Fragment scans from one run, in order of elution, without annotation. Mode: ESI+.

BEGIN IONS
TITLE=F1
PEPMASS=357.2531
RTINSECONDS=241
339.2416 16
321.2303 16
297.0515 18
141.0736 16
107.0865 16
105.0726 17
95.0887 23
81.0717 25
78.0061 15
77.0065 100
END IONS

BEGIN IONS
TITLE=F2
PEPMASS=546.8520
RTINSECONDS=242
545.2933 90
307.2175 19
289.2078 20
188.1076 23
177.1163 38
166.0929 34
155.1029 19
144.0811 27
133.0887 100
89.0614 42
END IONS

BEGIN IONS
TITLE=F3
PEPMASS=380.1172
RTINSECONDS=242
270.0745 21
269.0754 100
260.0712 64
242.0573 18
239.0919 59
230.0863 92
227.0278 30
221.0810 34
218.0224 28
212.0772 20
END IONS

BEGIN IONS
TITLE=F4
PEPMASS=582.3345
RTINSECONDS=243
582.3293 100
579.3168 1
188.1056 1
177.1149 1
166.0928 1
144.0795 1
133.0889 1
89.0612 1
END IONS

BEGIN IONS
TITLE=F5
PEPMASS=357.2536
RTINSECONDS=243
339.2394 18
321.2294 30
279.0450 17
143.0542 17
137.0125 20
133.1029 17
95.0872 26
93.0719 53
81.0720 39
77.0070 100
END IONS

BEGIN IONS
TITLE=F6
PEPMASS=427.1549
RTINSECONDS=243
425.2082 25
325.0451 38
258.9578 25
256.9457 40
242.9317 46
241.9507 25
240.9505 100
200.1015 57
182.0903 31
158.0547 34
END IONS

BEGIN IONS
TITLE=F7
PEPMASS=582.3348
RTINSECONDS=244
582.3298 100
579.8173 1
579.3199 1
578.7932 1
188.1046 1
177.1156 1
166.0923 1
144.0790 1
133.0873 2
89.0608 1
END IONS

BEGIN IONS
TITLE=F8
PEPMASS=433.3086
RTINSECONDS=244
229.0039 20
214.9885 18
213.0102 27
210.9932 23
197.0159 30
194.9989 53
180.9835 28
180.0043 17
179.0045 100
164.9884 44
END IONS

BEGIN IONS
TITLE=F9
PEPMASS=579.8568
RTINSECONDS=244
578.2953 100
279.1670 20
232.1297 30
210.1200 38
188.1073 31
177.1155 56
166.0918 79
144.0797 57
133.0879 65
89.0604 43
END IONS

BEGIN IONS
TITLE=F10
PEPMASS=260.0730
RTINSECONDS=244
200.1021 25
158.0554 46
137.0099 31
125.0119 31
124.0051 100
116.0077 90
114.9991 38
107.0015 82
105.9939 34
96.9883 27
END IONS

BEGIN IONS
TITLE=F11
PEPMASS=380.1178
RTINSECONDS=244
313.0392 31
275.0228 25
261.0300 29
258.0950 53
239.0918 61
238.1034 33
237.1159 37
230.0864 100
229.0956 81
221.0853 30
END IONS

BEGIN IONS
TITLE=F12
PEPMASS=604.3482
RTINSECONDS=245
604.3442 100
601.3330 1
600.8123 1
210.1228 1
188.1064 1
177.1160 1
166.0933 2
144.0801 1
133.0882 1
89.0620 1
END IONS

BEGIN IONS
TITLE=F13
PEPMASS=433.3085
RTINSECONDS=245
229.0062 24
213.0107 17
210.9950 21
198.9946 23
197.0156 34
194.9993 55
180.9853 30
180.0052 18
179.0050 100
164.9882 41
END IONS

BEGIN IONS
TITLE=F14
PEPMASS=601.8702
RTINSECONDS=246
601.8687 28
600.3093 98
232.1325 28
210.1195 34
188.1056 43
177.1139 51
166.0937 38
144.0792 58
133.0887 100
89.0619 53
END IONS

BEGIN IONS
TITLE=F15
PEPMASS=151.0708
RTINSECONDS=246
139.0119 29
134.9970 100
132.9668 58
111.0937 32
97.9714 31
96.0832 36
66.0005 21
END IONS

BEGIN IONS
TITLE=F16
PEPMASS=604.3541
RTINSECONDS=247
604.3452 100
265.1706 8
221.1448 11
199.1279 10
177.1163 35
155.1027 11
133.0891 55
124.0833 8
102.0702 9
89.0620 22
END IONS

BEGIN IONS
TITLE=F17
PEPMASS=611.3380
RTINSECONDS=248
611.3346 100
609.3492 14
335.2238 8
210.1209 9
188.1061 9
177.1160 17
166.0937 9
144.0807 13
133.0891 38
89.0621 31
END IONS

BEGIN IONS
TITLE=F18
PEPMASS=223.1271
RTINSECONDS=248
150.9767 30
137.0103 40
132.9667 65
121.0172 37
119.0007 69
118.9489 35
116.9699 40
114.9549 100
100.9380 32
75.0278 36
END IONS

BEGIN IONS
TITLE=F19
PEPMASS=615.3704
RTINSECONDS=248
612.8416 23
612.3428 40
611.8315 44
333.2079 30
188.1060 39
177.1172 61
166.0956 54
144.0795 66
133.0883 100
89.0615 59
END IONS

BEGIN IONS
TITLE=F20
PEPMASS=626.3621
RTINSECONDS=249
626.3591 100
624.0435 9
623.0435 33
622.0416 2
188.1077 2
177.1161 2
166.0925 1
144.0798 2
133.0890 3
89.0621 2
END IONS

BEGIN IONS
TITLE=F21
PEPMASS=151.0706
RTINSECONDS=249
141.0060 35
133.9605 42
133.0167 35
132.9650 49
125.1108 97
114.9539 100
111.0949 47
105.0728 37
96.0846 34
95.0183 44
END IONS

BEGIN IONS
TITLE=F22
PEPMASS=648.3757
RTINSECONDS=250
648.3746 100
646.3973 1
335.2239 1
210.1226 1
188.1061 1
177.1173 1
166.0944 1
144.0803 2
133.0892 1
89.0627 2
END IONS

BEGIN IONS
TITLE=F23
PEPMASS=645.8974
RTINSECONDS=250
645.8936 46
644.3396 100
644.0222 29
335.2250 41
333.2136 30
188.1065 46
166.0925 53
144.0823 44
133.0895 90
89.0620 64
END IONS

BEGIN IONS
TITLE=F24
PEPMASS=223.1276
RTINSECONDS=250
153.0078 28
137.0121 49
132.9663 81
124.0053 46
121.0163 27
119.0015 58
118.9518 36
116.9705 35
114.9555 100
100.9395 69
END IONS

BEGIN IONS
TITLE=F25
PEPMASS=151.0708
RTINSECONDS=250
134.9939 24
125.1114 100
116.9844 26
111.0954 55
96.0849 33
93.0714 44
83.0504 21
81.0723 26
75.0296 25
END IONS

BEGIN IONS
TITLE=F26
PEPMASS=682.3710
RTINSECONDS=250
680.3046 12
656.3555 18
649.3776 22
648.8773 91
648.3745 100
397.2480 20
395.2312 13
383.2572 11
381.2480 17
133.0903 16
END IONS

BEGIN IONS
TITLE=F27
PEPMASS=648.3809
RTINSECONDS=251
648.3718 100
335.2260 15
221.1430 13
199.1303 8
177.1156 22
155.1038 10
133.0887 55
124.0838 7
102.0710 6
89.0616 22
END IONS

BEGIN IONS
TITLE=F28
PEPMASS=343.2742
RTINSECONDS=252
191.0992 43
158.0551 88
149.0498 61
140.0447 39
137.0114 36
124.0057 80
116.0084 83
107.0025 100
97.9964 41
77.0075 67
END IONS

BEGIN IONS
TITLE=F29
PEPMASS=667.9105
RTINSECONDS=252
667.9020 40
666.3494 100
221.1423 43
210.1208 47
188.1074 61
177.1159 39
166.0938 57
144.0802 46
133.0891 97
89.0618 54
END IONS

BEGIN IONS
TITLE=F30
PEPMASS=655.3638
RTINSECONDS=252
655.3622 100
637.3849 13
383.2679 9
232.1332 9
221.1451 14
177.1160 23
166.0936 13
144.0791 14
133.0888 45
89.0619 22
END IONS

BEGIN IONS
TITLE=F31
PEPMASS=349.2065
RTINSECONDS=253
349.2057 37
347.1893 30
205.1138 13
171.0179 18
155.0215 13
153.0068 29
137.0117 74
122.0156 15
121.0158 100
119.0006 15
END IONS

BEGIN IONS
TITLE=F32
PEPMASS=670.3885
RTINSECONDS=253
670.3829 100
667.8936 2
232.1331 2
221.1421 3
199.1289 3
188.1055 2
177.1156 8
144.0803 4
133.0889 9
89.0612 5
END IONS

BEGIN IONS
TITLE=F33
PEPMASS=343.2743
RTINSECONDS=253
200.1025 100
191.0971 54
158.0543 94
149.0495 45
140.0432 42
124.0043 38
116.0075 87
107.0014 61
97.9962 50
77.0068 95
END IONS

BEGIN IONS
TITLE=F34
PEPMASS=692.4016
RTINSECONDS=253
692.3968 100
690.4183 2
689.9214 2
210.1200 2
188.1074 2
177.1162 1
166.0939 2
144.0799 2
133.0884 3
89.0605 2
END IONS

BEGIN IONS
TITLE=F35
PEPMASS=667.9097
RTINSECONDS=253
221.1434 34
210.1207 22
199.1288 26
177.1152 70
155.1039 31
133.0887 100
102.0699 19
89.0608 66
87.0455 18
86.0973 15
END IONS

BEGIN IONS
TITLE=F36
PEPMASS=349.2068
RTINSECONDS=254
349.2027 33
347.1881 28
205.1093 13
185.0984 16
171.0169 14
155.0219 12
153.0065 30
137.0109 75
121.0155 100
119.0012 12
END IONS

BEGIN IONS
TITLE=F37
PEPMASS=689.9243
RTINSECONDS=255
333.2070 23
254.1491 25
221.1417 48
210.1183 28
188.1065 33
177.1137 65
166.0920 33
144.0796 45
133.0886 100
89.0620 46
END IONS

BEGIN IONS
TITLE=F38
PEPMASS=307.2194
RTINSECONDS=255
171.0165 16
155.0212 11
153.0058 32
138.0112 7
137.0108 62
122.9941 7
122.0162 12
121.0155 100
118.9998 19
104.9841 8
END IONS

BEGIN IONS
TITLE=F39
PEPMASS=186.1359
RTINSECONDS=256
132.9644 8
114.9531 5
100.0654 4
99.0642 21
97.0476 16
79.0216 4
75.0274 12
62.0111 7
61.0117 100
59.0327 8
END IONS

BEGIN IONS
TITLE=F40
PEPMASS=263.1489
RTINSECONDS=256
158.0541 46
149.0491 54
137.0103 44
124.0045 70
116.9701 39
116.0067 100
114.9991 45
107.0012 77
97.9965 41
88.9907 41
END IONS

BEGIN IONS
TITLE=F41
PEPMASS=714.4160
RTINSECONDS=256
714.4081 100
712.4201 2
711.9354 2
703.4229 2
232.1324 2
188.1053 3
177.1172 2
166.0935 4
133.0888 4
89.0611 2
END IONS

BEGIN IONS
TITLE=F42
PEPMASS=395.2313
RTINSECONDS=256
395.2276 100
393.2214 5
379.3150 6
379.2315 13
377.2177 14
263.1215 3
237.0852 4
213.0829 3
180.9758 4
119.0914 3
END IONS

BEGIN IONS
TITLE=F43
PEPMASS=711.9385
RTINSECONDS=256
710.3776 56
397.2408 76
351.2191 40
335.2237 50
221.1399 38
188.1058 46
177.1160 60
144.0799 38
133.0881 100
89.0618 40
END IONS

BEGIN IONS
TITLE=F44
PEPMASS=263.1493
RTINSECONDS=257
200.1016 47
158.0544 64
149.0493 51
140.0432 37
125.0108 38
124.0043 59
116.0064 100
107.0009 80
97.9956 43
88.9901 41
END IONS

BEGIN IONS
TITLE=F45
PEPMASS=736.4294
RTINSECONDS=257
736.4203 100
734.4501 2
733.9422 6
725.9330 2
232.1312 2
210.1198 2
188.1067 2
177.1154 2
166.0910 2
133.0876 3
END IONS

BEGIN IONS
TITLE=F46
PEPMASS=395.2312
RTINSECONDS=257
395.2261 100
393.2115 4
379.3186 11
379.2297 7
377.2148 11
247.0750 3
198.9852 3
196.9699 3
121.1011 3
107.0877 5
END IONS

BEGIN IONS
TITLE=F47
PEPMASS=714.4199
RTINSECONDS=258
397.2392 90
265.1678 29
199.1295 30
177.1149 100
155.1023 35
146.0951 28
136.0796 31
133.0879 93
131.0715 31
89.0610 29
END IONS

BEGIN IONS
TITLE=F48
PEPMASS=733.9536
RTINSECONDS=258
725.4309 28
276.1602 26
265.1646 29
232.1306 26
199.1251 23
188.1058 46
177.1116 47
144.0783 49
133.0881 100
89.0613 37
END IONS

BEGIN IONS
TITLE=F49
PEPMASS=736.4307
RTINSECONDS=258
734.4415 24
733.9374 31
221.1453 24
188.1042 22
177.1157 81
166.0936 18
144.0788 18
133.0878 100
131.0725 17
89.0620 38
END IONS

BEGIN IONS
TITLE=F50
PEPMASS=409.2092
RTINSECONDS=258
409.2057 100
393.2987 14
393.2103 18
391.1971 20
265.0825 20
247.0706 18
229.0570 24
201.0648 14
180.9803 12
114.9545 15
END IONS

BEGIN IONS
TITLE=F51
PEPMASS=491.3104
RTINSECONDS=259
489.2862 8
177.1135 34
146.0959 11
133.0868 100
131.0716 11
124.0825 42
102.0680 35
89.0617 54
87.0446 13
80.0549 23
END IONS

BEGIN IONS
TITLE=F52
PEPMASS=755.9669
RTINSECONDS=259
754.3904 87
747.4268 34
397.2393 65
221.1420 35
210.1169 36
188.1062 53
177.1158 69
144.0785 34
133.0865 100
89.0607 54
END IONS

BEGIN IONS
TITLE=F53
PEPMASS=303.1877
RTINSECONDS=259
171.0156 24
155.0203 21
153.0052 45
138.9890 8
137.0103 86
122.9951 6
121.0148 100
118.9996 32
104.9839 10
75.0271 7
END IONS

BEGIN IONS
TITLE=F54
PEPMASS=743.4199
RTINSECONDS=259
711.6382 29
397.2376 30
383.2589 100
381.2482 47
276.1597 31
254.1424 30
210.1178 36
177.1144 82
136.0769 38
133.0885 84
END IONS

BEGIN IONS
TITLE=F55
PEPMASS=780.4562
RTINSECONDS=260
778.4634 100
777.9668 98
769.9504 33
769.4509 36
254.1444 36
232.1311 65
210.1179 64
177.1158 51
166.0938 52
133.0872 85
END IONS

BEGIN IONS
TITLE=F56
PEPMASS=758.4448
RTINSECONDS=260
756.4464 27
755.9584 60
397.2442 73
232.1332 30
221.1387 50
199.1275 28
177.1137 79
175.0984 26
133.0883 100
89.0626 35
END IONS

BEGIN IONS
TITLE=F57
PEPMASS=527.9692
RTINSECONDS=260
526.2978 47
525.9393 48
525.3466 73
525.2818 98
513.2890 76
369.1911 54
166.0928 71
144.0784 96
133.0877 100
89.0600 49
END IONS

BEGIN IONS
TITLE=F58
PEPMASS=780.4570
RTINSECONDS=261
778.4607 25
777.9563 43
777.4452 23
221.1397 26
199.1291 29
188.1043 21
177.1128 29
166.0907 32
133.0880 100
89.0596 51
END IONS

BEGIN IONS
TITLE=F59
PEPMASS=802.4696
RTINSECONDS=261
800.4798 69
799.9784 100
799.4491 13
798.9196 15
798.4310 12
210.1170 22
177.1143 25
166.0902 14
133.0877 49
89.0593 26
END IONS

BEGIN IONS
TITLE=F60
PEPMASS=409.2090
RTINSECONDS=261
407.2043 41
393.2092 50
391.1954 47
265.0805 87
247.0695 100
237.0872 39
229.0602 72
178.9756 40
162.9800 57
114.9524 41
END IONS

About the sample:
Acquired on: maXis
Run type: blank
Study: IBD 200 Human Fecal and Serum Samples 020520
Accession: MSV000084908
